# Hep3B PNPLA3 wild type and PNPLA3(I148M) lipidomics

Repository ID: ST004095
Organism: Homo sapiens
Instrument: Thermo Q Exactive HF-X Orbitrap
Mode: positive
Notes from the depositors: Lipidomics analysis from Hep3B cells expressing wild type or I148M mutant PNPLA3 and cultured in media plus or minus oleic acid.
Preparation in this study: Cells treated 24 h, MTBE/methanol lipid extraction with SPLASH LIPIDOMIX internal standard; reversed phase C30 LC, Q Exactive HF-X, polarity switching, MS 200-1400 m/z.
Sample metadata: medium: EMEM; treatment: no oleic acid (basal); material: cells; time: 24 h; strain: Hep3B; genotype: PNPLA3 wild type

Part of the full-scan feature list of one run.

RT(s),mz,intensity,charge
843,723.601,3.4e6,1
843,1027.912,1.2e6,1
843,1237.813,8.5e5,1
844,274.274,2.0e6,-
844,824.661,8.9e5,1
844,846.639,6.0e5,1
844,729.661,1.8e6,-
844,1011.905,1.1e6,1
844,707.497,1.1e6,1
844,683.657,8.8e5,-
845,691.527,2.2e6,1
845,686.574,2.1e6,1
845,655.566,2.0e6,1
845,768.588,2.0e6,-
845,665.598,1.9e6,-
845,641.597,1.3e6,1
845,773.624,1.3e6,-
845,658.624,7.6e5,-
846,818.566,2.6e6,1
847,640.563,8.2e5,1
848,772.621,2.9e6,-
848,369.351,1.3e6,1
848,1566.147,1.2e6,1
848,618.582,1.0e6,1
848,841.640,8.9e5,-
848,717.542,7.6e5,-
848,600.572,7.4e5,-
849,860.614,2.3e6,1
849,712.587,1.2e6,1
849,633.581,9.0e5,1
850,910.634,1.1e6,1
850,732.589,7.9e5,-
850,866.201,6.2e5,1
851,629.550,6.0e6,1
851,792.551,5.9e6,1
851,840.638,4.4e6,-
851,1353.862,4.0e6,1
851,1370.888,2.0e6,1
851,1540.131,1.8e6,1
851,1375.843,1.3e6,1
